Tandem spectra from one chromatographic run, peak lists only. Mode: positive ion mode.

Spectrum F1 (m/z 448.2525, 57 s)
99.017 18
109.008 12
115.074 17
123.040 15
157.077 15
169.171 28
187.114 9
204.107 10
318.183 33
371.209 15
381.290 10
413.308 31
430.366 32
431.243 100

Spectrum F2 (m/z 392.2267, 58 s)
97.131 13
99.022 28
101.125 13
111.111 8
113.106 23
115.143 10
157.073 27
171.128 9
329.318 12
341.306 9
357.226 27
373.262 8
374.231 42
375.184 100

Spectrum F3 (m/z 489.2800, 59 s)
269.096 13
281.137 12
359.169 27
369.211 27
391.133 16
401.292 20
427.219 12
429.176 28
431.337 16
445.278 15
454.142 18
471.229 100
472.307 91
480.763 82

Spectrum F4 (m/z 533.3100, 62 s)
271.167 13
343.210 12
346.980 14
403.269 39
413.264 12
435.059 22
445.309 23
473.149 36
475.310 33
497.264 11
498.312 34
515.251 87
516.255 73
524.824 100

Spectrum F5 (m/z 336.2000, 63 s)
115.121 11
123.135 6
131.146 6
156.989 8
218.207 6
222.241 14
276.135 21
278.160 16
285.095 7
290.219 15
300.348 8
301.176 10
318.250 100
319.180 44

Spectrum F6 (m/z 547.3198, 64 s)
357.288 13
417.260 66
443.191 13
447.335 18
449.071 27
459.197 16
487.334 28
489.376 32
501.290 13
511.276 15
512.307 28
528.698 54
529.438 100
530.291 83

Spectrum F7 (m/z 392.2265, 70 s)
99.033 26
101.108 13
111.104 16
113.070 24
127.165 9
149.078 11
157.069 29
262.199 9
329.273 12
341.266 10
346.294 10
357.281 40
374.272 54
375.198 100

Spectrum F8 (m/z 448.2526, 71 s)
97.063 12
99.065 17
109.113 11
115.115 14
123.122 14
125.106 11
141.150 11
157.129 15
169.089 28
318.143 34
371.330 13
413.149 35
430.463 28
431.325 100

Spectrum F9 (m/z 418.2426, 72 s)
127.170 7
157.160 9
275.070 15
293.158 7
305.211 9
321.178 7
359.204 20
361.239 14
373.305 14
375.160 10
383.432 11
384.327 16
401.283 100
402.215 71

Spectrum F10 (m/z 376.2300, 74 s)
97.077 13
99.029 39
111.082 6
113.140 11
115.103 8
123.149 6
157.019 52
169.113 6
299.164 10
313.175 8
331.291 6
341.121 41
358.396 26
359.179 100

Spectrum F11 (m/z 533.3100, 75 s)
343.280 15
403.211 41
413.277 14
435.158 21
445.292 20
456.267 15
459.253 15
473.328 36
475.194 24
489.379 20
498.392 32
515.315 100
516.351 95
524.979 84

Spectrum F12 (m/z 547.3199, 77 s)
417.346 44
427.324 17
449.038 21
459.393 12
473.331 12
487.288 16
489.258 24
501.343 14
503.552 10
512.358 29
528.732 48
529.547 100
530.392 49
538.865 10

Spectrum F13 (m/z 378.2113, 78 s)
99.039 55
111.071 15
113.069 47
122.990 27
141.031 31
142.180 14
157.095 40
191.182 12
248.215 33
318.138 14
343.093 21
360.331 62
361.232 76
378.217 100

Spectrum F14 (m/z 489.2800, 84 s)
282.956 10
357.308 12
359.182 15
391.065 11
401.292 14
412.311 9
415.218 10
429.249 28
431.413 8
453.324 10
454.311 27
471.255 100
472.324 100
480.860 78

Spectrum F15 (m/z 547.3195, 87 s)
345.329 9
361.212 10
417.314 43
427.319 13
449.189 21
459.418 15
487.335 20
489.286 22
503.305 12
511.372 19
512.350 38
528.637 54
529.461 100
530.413 79

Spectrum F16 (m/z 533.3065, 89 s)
343.309 13
403.183 56
413.262 23
434.966 28
445.247 13
457.268 13
473.175 49
475.289 25
497.214 17
498.228 38
514.669 17
515.300 100
516.294 100
524.739 80

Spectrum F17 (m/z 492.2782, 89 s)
111.139 12
113.031 16
123.113 22
139.055 10
156.994 19
248.254 10
362.194 46
417.285 12
432.237 26
447.381 10
457.182 38
473.508 17
474.405 100
475.238 78

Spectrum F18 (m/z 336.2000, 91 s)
95.050 7
100.971 10
111.060 10
115.122 12
123.100 11
141.057 8
157.119 9
222.188 20
248.237 14
278.290 13
301.289 10
308.212 8
318.256 100
319.236 52

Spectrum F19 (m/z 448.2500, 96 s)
97.063 15
99.063 14
113.050 16
115.152 18
123.051 15
157.160 17
169.139 28
204.115 12
318.197 38
371.269 11
385.237 12
413.246 36
430.391 25
431.258 100

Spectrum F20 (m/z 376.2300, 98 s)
97.124 10
99.000 25
111.134 6
113.030 6
115.055 6
123.138 7
157.019 43
169.143 6
299.063 7
313.265 4
331.223 4
341.115 36
358.154 18
359.128 100

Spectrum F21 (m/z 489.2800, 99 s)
359.100 23
361.219 10
369.252 10
391.188 12
401.253 12
429.372 21
431.331 14
443.256 11
445.391 11
453.337 12
454.261 16
471.295 100
472.358 86
480.863 83

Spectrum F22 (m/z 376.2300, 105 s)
97.100 14
99.131 35
111.053 8
113.083 13
115.146 9
123.119 6
138.980 5
157.052 53
169.117 6
299.235 6
316.283 7
341.173 39
358.425 16
359.200 100

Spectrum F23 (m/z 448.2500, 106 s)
97.127 12
99.057 15
113.100 11
115.040 18
123.010 18
141.071 12
157.056 17
169.097 21
318.228 28
371.104 11
403.055 10
413.143 31
430.333 27
431.230 100

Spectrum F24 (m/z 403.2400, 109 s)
255.197 12
283.311 25
301.159 9
305.111 16
325.917 13
329.188 16
343.268 16
345.126 17
357.145 17
358.387 11
368.292 9
384.320 12
385.236 100
386.207 97

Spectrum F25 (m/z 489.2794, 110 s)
357.285 9
359.252 19
369.251 11
391.122 23
412.388 14
429.246 26
431.352 14
443.411 15
445.167 16
453.364 14
454.347 26
471.281 100
472.295 92
480.864 82

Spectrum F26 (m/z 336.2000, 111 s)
96.981 9
99.110 7
101.118 9
113.094 6
157.033 6
205.765 6
276.237 7
278.204 8
290.259 12
300.280 7
301.245 12
318.223 67
319.263 33
336.203 100

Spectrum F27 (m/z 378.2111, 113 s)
99.042 82
101.053 34
113.088 51
115.057 62
123.051 37
137.100 17
141.114 23
157.057 49
171.140 16
248.200 34
318.180 18
343.192 48
360.271 92
361.235 100

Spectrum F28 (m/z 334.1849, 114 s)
99.068 18
101.090 25
109.101 14
113.128 21
115.043 16
157.150 13
167.176 13
169.127 28
171.046 28
204.216 13
215.059 14
299.189 14
316.213 43
317.145 100

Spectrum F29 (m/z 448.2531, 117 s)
99.052 18
111.069 9
113.011 17
115.142 18
123.033 15
141.048 10
157.105 18
169.146 29
204.184 12
318.186 43
371.295 12
413.226 30
430.407 37
431.215 100

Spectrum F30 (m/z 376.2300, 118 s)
97.079 12
99.092 35
115.152 8
123.159 6
141.037 5
157.067 40
169.170 7
171.123 5
299.125 4
316.236 5
331.254 6
341.217 33
358.351 19
359.184 100

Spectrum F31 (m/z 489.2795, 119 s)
283.199 10
299.070 12
357.220 11
359.215 16
391.199 16
401.142 13
429.286 16
431.380 11
445.342 13
453.319 16
454.473 19
471.297 100
472.252 81
480.893 59

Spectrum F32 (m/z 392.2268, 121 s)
99.124 28
113.035 33
115.151 14
123.145 9
149.108 10
157.087 36
262.100 10
329.260 13
332.153 10
341.226 11
357.173 27
373.394 13
374.377 71
375.213 100

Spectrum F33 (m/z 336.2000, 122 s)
101.061 11
115.123 11
123.071 6
131.068 9
222.135 6
248.252 6
276.212 15
278.331 14
285.250 7
294.250 9
300.175 10
301.090 13
318.207 100
319.218 32

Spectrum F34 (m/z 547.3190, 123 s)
417.259 31
427.232 10
443.085 10
449.151 24
459.297 15
469.937 10
487.198 15
489.394 18
512.397 17
528.660 35
529.364 40
530.190 56
538.585 11
547.319 100

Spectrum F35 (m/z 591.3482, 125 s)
291.151 10
347.216 10
461.152 37
493.113 28
503.259 14
515.521 10
531.214 26
533.368 21
545.428 12
547.268 11
556.330 12
573.245 100
574.254 33
582.630 20

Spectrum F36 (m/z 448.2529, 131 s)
97.108 13
99.098 21
109.107 12
114.997 15
123.116 16
141.148 12
157.122 14
169.092 28
204.201 14
318.254 34
371.152 16
413.111 34
430.326 27
431.181 100

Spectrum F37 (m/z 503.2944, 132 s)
264.329 13
265.271 8
373.256 13
383.275 9
405.010 18
415.128 13
440.130 9
443.111 15
445.347 13
468.339 13
471.187 18
485.439 100
486.304 62
494.798 74

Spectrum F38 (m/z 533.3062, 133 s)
403.174 17
413.206 8
431.416 8
435.119 16
445.316 9
473.213 23
475.330 16
489.283 10
497.356 10
498.373 25
515.287 84
516.298 44
524.770 61
533.310 100

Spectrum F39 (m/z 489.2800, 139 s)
283.183 3
443.421 4
454.340 4
470.337 3
471.241 27
472.294 19
480.814 100

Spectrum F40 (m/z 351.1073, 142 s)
123.134 8
207.170 5
237.281 6
251.191 5
263.245 8
289.294 5
291.322 15
293.255 15
305.244 14
309.191 8
315.247 12
323.258 4
332.291 4
333.249 100

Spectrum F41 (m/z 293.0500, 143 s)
123.089 4
197.060 44
215.053 99
229.225 3
233.161 5
235.157 4
243.014 15
247.062 6
251.145 4
257.167 8
261.022 100
274.337 8
275.114 89

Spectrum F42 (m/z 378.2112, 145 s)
97.071 48
111.130 31
113.133 51
115.030 46
123.114 25
131.041 13
137.168 17
141.109 36
142.085 16
157.190 51
248.131 46
343.286 20
360.198 100
361.149 99

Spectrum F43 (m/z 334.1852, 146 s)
101.081 28
109.128 14
113.067 26
115.135 33
149.090 20
155.178 12
157.198 25
167.163 16
169.166 25
171.129 33
298.347 14
299.287 17
316.286 64
317.166 100

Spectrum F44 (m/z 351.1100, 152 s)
123.141 14
221.116 9
237.227 30
249.238 9
251.162 13
263.124 19
277.168 12
291.125 33
293.134 31
305.105 15
309.115 7
315.333 11
319.142 14
333.172 100

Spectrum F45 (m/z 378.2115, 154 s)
97.047 62
99.125 77
101.117 28
111.125 35
113.119 56
115.031 58
123.062 39
141.155 34
157.042 62
248.193 63
290.253 28
343.295 30
360.273 94
361.207 100

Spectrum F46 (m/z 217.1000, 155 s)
119.114 6
128.946 5
133.067 12
154.118 6
157.136 17
158.101 21
159.148 23
161.200 8
173.143 100
175.208 31
181.044 5
185.064 7
189.123 42
199.177 73

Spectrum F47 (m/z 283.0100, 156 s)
89.072 57
123.122 15
133.057 87
169.086 7
177.120 100
195.118 35
209.175 21
221.216 17
223.110 15
225.102 11
237.080 19
239.136 25
247.241 15
265.171 84

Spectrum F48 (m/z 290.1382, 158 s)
168.121 100
169.069 9
227.092 13
255.113 4
259.178 4
272.208 11
273.111 60

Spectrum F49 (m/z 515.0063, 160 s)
104.992 32
186.995 100
268.915 7
268.998 48

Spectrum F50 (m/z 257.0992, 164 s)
125.025 7
151.198 6
159.059 43
173.157 5
175.144 100
183.187 7
197.227 9
199.101 7
211.075 17
211.968 6
213.092 10
221.222 9
225.216 11
239.101 65

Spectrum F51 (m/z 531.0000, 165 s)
253.081 3
269.098 6
341.129 5
367.119 12
385.255 4
399.196 4
401.184 9
443.270 8
449.013 36
457.368 4
471.099 10
472.955 100
486.978 59
513.270 10

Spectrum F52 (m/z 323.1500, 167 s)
123.079 28
137.146 17
175.228 17
193.126 42
209.159 67
223.125 34
235.150 38
249.147 10
261.250 10
263.095 100
265.173 26
277.104 23
291.225 11
305.177 89

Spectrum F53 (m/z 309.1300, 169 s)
123.089 8
179.057 9
193.069 8
195.118 5
207.189 5
209.169 7
221.086 10
226.992 11
235.096 5
247.243 6
249.086 24
251.117 21
291.125 30
309.127 100

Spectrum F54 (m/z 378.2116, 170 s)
99.082 63
101.081 28
113.091 35
115.073 39
123.114 22
141.064 28
157.049 39
248.090 37
289.268 23
290.191 34
318.146 27
343.241 25
360.235 76
361.159 100

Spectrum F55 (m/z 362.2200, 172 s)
97.026 13
99.024 17
101.043 10
111.113 7
113.021 11
115.092 8
123.133 10
157.081 12
171.144 6
299.317 7
302.132 10
327.219 14
344.259 25
345.133 100

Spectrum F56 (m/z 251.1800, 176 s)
58.923 23
117.073 63
123.067 22
125.088 6
135.181 8
163.094 7
175.136 53
187.151 7
191.150 16
193.187 29
205.162 11
209.150 33
215.220 18
233.178 100

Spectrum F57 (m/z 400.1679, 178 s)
199.172 2
221.104 3
269.075 11
299.168 16
300.204 5
352.239 68
382.254 2
383.232 6
400.171 100

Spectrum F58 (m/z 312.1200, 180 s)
109.101 1
151.112 1
221.106 2
253.143 4
264.149 21
269.073 1
312.116 100

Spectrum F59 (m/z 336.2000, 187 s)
97.106 5
99.129 4
101.122 6
114.972 6
131.098 5
222.277 7
247.964 5
276.121 7
277.126 18
278.242 5
290.269 7
318.201 53
319.157 28
336.202 100

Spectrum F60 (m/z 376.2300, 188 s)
97.130 10
99.007 36
111.051 8
113.092 12
123.023 6
157.035 48
169.148 9
299.086 7
313.194 7
316.203 6
341.175 44
358.380 32
359.175 100
376.233 31

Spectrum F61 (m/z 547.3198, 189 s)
357.235 14
417.278 40
427.291 9
449.153 12
459.336 16
487.192 26
489.351 15
501.460 10
503.366 10
512.299 18
515.455 16
528.743 33
529.380 100
530.308 75

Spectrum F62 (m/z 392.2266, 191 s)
97.097 14
99.062 39
101.136 14
111.125 15
113.050 29
115.102 16
157.036 42
204.106 17
329.205 19
341.264 18
357.186 47
373.350 21
374.365 90
375.294 100

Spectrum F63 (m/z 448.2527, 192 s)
97.056 12
99.036 14
113.034 13
115.085 13
123.103 13
125.075 11
141.046 12
157.045 18
169.082 24
318.196 31
371.222 13
413.135 30
430.343 32
431.230 100

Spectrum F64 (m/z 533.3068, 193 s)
343.227 17
403.297 29
435.169 19
445.345 13
456.318 10
473.347 32
475.320 20
487.433 11
489.364 12
498.361 20
515.313 100
516.352 53
524.821 64
527.607 12

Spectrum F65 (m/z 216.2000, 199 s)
87.099 24
100.041 100
104.054 9
158.155 5
170.187 5
174.189 9
174.877 6
188.177 9
198.158 76
199.180 65

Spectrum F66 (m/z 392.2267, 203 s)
97.084 16
99.062 22
101.010 13
111.050 11
113.031 24
127.088 10
149.169 11
157.039 24
262.234 10
332.261 13
357.204 28
373.330 15
374.244 61
375.156 100

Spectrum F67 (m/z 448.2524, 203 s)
99.047 20
113.086 14
115.021 18
123.022 14
157.029 16
169.031 32
203.952 13
318.171 35
371.204 15
385.155 13
413.204 31
429.326 13
430.395 51
431.197 100

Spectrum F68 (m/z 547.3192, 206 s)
343.229 15
415.293 14
417.238 43
449.207 15
459.336 20
485.314 10
487.231 24
489.394 19
503.309 16
511.477 10
512.368 23
528.678 30
529.322 100
530.329 97

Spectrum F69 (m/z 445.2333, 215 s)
313.188 11
325.250 11
347.189 15
385.177 17
387.118 15
399.221 23
401.263 11
409.285 18
410.275 14
426.477 17
427.296 100
428.275 75
429.104 64
436.806 41

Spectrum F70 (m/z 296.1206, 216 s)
123.157 11
149.157 12
181.213 7
207.110 6
235.183 8
238.237 7
250.155 9
253.163 15
254.216 7
259.233 6
260.242 12
277.225 81
278.213 100
279.184 58

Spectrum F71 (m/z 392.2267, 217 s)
99.073 32
113.082 31
115.125 12
123.154 12
125.042 11
157.113 25
171.151 10
329.312 14
332.208 15
341.180 12
357.213 31
373.381 17
374.263 65
375.148 100

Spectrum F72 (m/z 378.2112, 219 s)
97.093 34
99.093 57
101.033 20
113.036 29
115.118 32
141.130 29
157.135 41
171.148 15
231.217 14
248.175 30
318.203 13
343.251 24
360.140 65
361.205 100

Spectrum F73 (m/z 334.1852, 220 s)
99.115 19
101.129 31
109.128 18
111.075 24
113.150 24
115.131 34
123.021 20
141.017 19
157.201 37
169.165 35
171.107 31
299.196 32
316.244 72
317.182 100

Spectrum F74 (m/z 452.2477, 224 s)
97.038 13
99.088 24
113.081 13
123.128 15
157.108 11
388.277 12
392.302 16
394.323 15
396.139 17
417.245 18
433.425 23
434.322 74
435.268 49
452.246 100

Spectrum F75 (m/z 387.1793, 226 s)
105.056 68
126.999 12
183.149 8
255.079 30
263.167 12
281.169 40
313.136 8
327.190 16
329.232 10
331.151 21
341.305 12
351.193 11
369.127 100
370.223 32

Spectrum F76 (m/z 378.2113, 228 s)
97.049 45
99.115 91
101.078 35
111.129 52
113.128 30
115.069 62
123.145 48
141.156 27
157.057 53
248.205 50
318.127 24
343.239 42
360.161 77
361.176 100

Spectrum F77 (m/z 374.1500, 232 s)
176.082 24
177.085 4
374.155 100

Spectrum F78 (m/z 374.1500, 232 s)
97.109 1
111.102 1
123.099 1
153.149 1
169.053 3
176.117 3
297.185 3
311.227 2
314.121 1
329.201 2
339.169 5
356.313 5
357.177 33
374.155 100

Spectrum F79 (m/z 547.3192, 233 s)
417.220 46
418.366 12
449.082 11
459.235 21
473.279 10
485.288 13
487.314 27
489.332 23
503.170 15
512.196 21
528.662 28
529.376 100
530.296 84
539.052 10

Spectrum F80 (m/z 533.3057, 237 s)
327.099 14
403.168 33
419.234 12
445.348 20
456.339 12
459.349 12
473.243 39
475.328 23
497.458 18
498.317 25
514.758 30
515.439 100
516.290 77
524.820 71

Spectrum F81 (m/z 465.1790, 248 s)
331.132 4
377.037 4
387.173 66
405.236 3
409.133 55
433.118 100
447.296 13

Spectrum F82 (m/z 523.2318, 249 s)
123.147 18
279.057 14
309.145 13
349.132 14
393.306 27
409.276 20
435.319 20
461.404 19
463.286 44
465.167 59
477.308 15
504.685 32
505.384 100
506.377 20

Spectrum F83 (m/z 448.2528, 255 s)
97.081 16
99.048 15
109.081 14
113.054 13
115.126 17
123.114 15
141.102 13
156.987 20
169.071 33
318.218 34
392.113 54
413.076 36
430.318 37
431.204 100

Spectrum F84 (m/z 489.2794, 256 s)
97.064 100
123.041 87
123.080 87
139.075 56
146.951 45
222.269 48
245.231 76
283.897 50
295.077 52
401.926 63

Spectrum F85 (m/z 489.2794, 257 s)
245.298 13
359.254 14
391.212 7
401.301 13
415.269 8
429.089 17
431.305 10
433.306 9
443.354 13
453.330 10
454.271 19
471.292 100
472.333 64
480.875 41

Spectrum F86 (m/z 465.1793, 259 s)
331.143 4
377.085 3
387.180 64
409.112 79
433.141 100
447.296 5

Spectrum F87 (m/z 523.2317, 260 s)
323.202 17
335.151 20
337.257 19
393.341 39
423.349 20
425.254 15
435.340 20
449.330 15
463.246 68
465.225 100
477.393 20
504.746 52
505.424 85
506.391 17

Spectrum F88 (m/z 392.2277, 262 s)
97.080 19
99.135 22
111.067 10
113.045 28
115.086 13
123.087 12
157.054 17
329.283 12
332.261 10
341.159 11
357.262 29
373.363 13
374.275 62
375.149 100

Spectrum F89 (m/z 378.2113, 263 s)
97.084 24
99.075 32
101.118 16
111.137 14
113.129 23
115.102 26
123.129 11
137.125 11
141.145 16
157.130 28
248.174 24
360.213 52
361.183 59
378.214 100

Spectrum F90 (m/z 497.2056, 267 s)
197.039 13
367.146 4
401.212 43
419.207 100
439.230 5
440.167 17
441.146 12
447.175 25
465.191 58
479.166 34

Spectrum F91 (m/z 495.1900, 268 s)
369.192 12
439.140 100

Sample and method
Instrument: LTQ Velos ETD
Run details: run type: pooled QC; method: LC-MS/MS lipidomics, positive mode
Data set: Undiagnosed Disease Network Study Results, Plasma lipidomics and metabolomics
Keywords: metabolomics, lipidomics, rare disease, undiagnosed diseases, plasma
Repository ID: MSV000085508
